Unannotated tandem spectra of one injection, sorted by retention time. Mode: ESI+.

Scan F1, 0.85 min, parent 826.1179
strong (>30%): 622.029
medium (5-30%): 188.070 205.097 623.034
weak (<5%): 189.072 624.029

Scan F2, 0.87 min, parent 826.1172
strong (>30%): 622.030
medium (5-30%): 188.071 189.073 205.097 623.031
weak (<5%): 146.060

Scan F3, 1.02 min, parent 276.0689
strong (>30%): 276.069
medium (5-30%): 149.004 190.030 216.011 232.077 258.057
weak (<5%): 121.009 137.007 150.012 151.002 163.023 167.015 176.999 189.022 191.038 199.100 217.016 259.061

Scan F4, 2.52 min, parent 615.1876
strong (>30%): 337.104
medium (5-30%): 301.072 338.108 505.077
weak (<5%): 130.087 146.053 203.076 299.108 336.220 338.204 339.114 340.297 427.085 502.152 515.741 517.513 524.237 598.285

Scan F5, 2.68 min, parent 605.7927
strong (>30%): 201.124
medium (5-30%): 84.084 110.072 161.098 199.127 202.127 229.118 231.091 234.154 280.127 290.092 291.103 298.137 308.126 316.157 325.187 337.107 341.118

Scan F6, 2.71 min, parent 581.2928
strong (>30%): 501.333 581.287
medium (5-30%): 118.080 123.126 133.059 149.073 156.101 187.109 217.136 284.101 286.060 287.095 301.078 312.089 354.182 442.322 502.344 503.337

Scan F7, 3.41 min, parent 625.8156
strong (>30%): 623.030
medium (5-30%): 187.145 477.993 541.003 542.009 622.027 624.035
weak (<5%): 136.077 166.060 186.127 188.145 274.114 292.927 329.967 393.965 415.968 470.129 540.010

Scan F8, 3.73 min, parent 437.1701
strong (>30%): 378.096
medium (5-30%): 316.058 348.094 349.070 366.097 379.102 420.149 421.143 437.170
weak (<5%): 120.082 167.065 180.101 182.056 231.074 318.055 319.056 350.071 380.097

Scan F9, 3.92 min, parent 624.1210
strong (>30%): 622.029
medium (5-30%): 477.988 540.005 558.016
weak (<5%): 331.951 393.971 455.991 475.994

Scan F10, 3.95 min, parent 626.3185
strong (>30%): 623.033 624.034
medium (5-30%): 129.101 183.145 185.172 186.095 229.156 332.131 394.991 414.262 415.979 477.986 478.986 541.011 559.008 570.131 613.410 622.021

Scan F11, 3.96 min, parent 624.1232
strong (>30%): 622.029
medium (5-30%): 477.988 540.005
weak (<5%): 393.971 415.968 455.987 475.995 541.010 558.015

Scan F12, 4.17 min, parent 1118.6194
strong (>30%): 531.252 532.254 1118.623
medium (5-30%): 256.144 284.139 326.240 327.243 385.185 425.302 489.307 514.250 533.262 588.378 589.377 644.005 694.320 793.396 973.552

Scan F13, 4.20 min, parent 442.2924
strong (>30%): 442.293
medium (5-30%): 114.089 120.073 158.077 161.133 173.130 175.115 182.104 199.146 271.198 280.190 287.178 308.138 315.090 339.156 353.250 371.253 440.179

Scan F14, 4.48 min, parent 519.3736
strong (>30%): 519.374
medium (5-30%): 129.102 130.085 131.085 145.099 147.114 201.160 309.257 310.257 337.246 355.261 483.357 502.366
weak (<5%): 173.128 213.165 215.176 501.369 517.371

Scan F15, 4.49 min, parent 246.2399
strong (>30%): 228.231 246.240
medium (5-30%): 88.078 106.082 109.076 117.066 149.074 178.084 182.047 199.141 202.207 214.929 216.118 229.234

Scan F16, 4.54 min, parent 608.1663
strong (>30%): 608.165
medium (5-30%): 180.100 549.152 550.157 606.170
weak (<5%): 137.103 171.073 185.096 459.140 473.253 492.119 493.118 505.127 533.122 547.169 549.317 565.145 589.216

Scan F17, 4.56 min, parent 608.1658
strong (>30%): 549.151 608.164
medium (5-30%): 180.100 492.118 550.161 606.166
weak (<5%): 110.073 120.081 156.077 186.121 231.152 239.114 505.126 533.112 547.154 565.143 593.148 603.825

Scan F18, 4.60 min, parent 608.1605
strong (>30%): 608.166
medium (5-30%): 110.073 120.081 143.080 169.093 186.125 217.133 218.044 233.157 267.107 284.169 308.196 464.257 482.264 499.288 547.124 549.160 606.154

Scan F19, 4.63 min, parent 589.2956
strong (>30%): 466.229
medium (5-30%): 120.078 129.102 299.133 348.203 406.209 407.207 421.226 464.213 465.220 467.229
weak (<5%): 126.092 137.058 273.118 285.191 447.211 448.212 589.301

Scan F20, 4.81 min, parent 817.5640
strong (>30%): 355.255 373.265
medium (5-30%): 337.244 356.258 374.268
weak (<5%): 159.114 161.128 313.210 319.234 338.248 343.255 357.260 391.274

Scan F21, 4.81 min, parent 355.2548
strong (>30%): 107.084 119.082 131.083 133.099 145.098 147.113 159.113 173.129 185.128 199.145 213.162 355.254
medium (5-30%): 105.068 121.099 157.098 160.113 161.128 187.143

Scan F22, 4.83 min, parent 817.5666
strong (>30%): 355.256 373.267
medium (5-30%): 159.114 337.246 356.259 374.271
weak (<5%): 147.113 161.129 173.130 193.118 227.174 319.236 338.250 343.256 357.262 391.276

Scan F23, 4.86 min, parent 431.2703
strong (>30%): 431.269
medium (5-30%): 133.063 133.093 147.113 149.128 155.011 163.108 171.113 181.136 201.163 295.189 312.188 314.217 318.210 339.251 345.160 396.324 429.251

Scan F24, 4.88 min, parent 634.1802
strong (>30%): 634.180
medium (5-30%): 575.168 576.170 632.173
weak (<5%): 110.071 284.164 355.259 420.140 437.161 516.151 518.130 531.138 559.134 573.169 574.183 590.153 591.164 604.118

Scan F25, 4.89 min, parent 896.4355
strong (>30%): 136.074 217.115 547.276 575.750 625.283 625.784 676.317 681.824 682.323 763.347 773.882 864.394 865.397
medium (5-30%): 460.246 738.368 738.868 764.350 774.384

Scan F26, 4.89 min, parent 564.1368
strong (>30%): 505.125 564.137
medium (5-30%): 506.127
weak (<5%): 446.111 503.133 504.127 507.128 562.142

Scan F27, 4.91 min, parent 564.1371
strong (>30%): 505.125 564.136
medium (5-30%): 446.111 506.127 562.141
weak (<5%): 447.120 503.128 507.127

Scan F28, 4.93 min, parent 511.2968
strong (>30%): 511.294
medium (5-30%): 509.278
weak (<5%): 95.086 113.072 130.997 199.148 209.154 229.157 248.132 262.235 263.099 284.177 301.233 349.132 379.045 387.188 437.305 468.288

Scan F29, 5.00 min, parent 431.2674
strong (>30%): 431.265
medium (5-30%): 91.054 107.087 109.078 118.061 136.066 141.087 153.076 156.084 169.100 201.161 225.166 280.222 315.268 354.214 415.167 419.187 429.278

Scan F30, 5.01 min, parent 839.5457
strong (>30%): 431.269
medium (5-30%): 136.072 159.070 355.152 432.268 449.283 482.260
weak (<5%): 129.097 155.077 169.096 171.109 183.149 184.149 217.129 225.123 284.175 575.227 683.005

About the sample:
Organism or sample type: Mus musculus
Instrument: impact
Sample: material: caecum tissue; extract: methanol-water (1:1); method: C18 RP-UHPLC, Bruker Maxis Impact, positive ESI; health: healthy
Data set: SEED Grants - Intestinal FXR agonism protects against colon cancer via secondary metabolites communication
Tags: SEED Grants, Mouse, GNPS, Metabolomics
Accession: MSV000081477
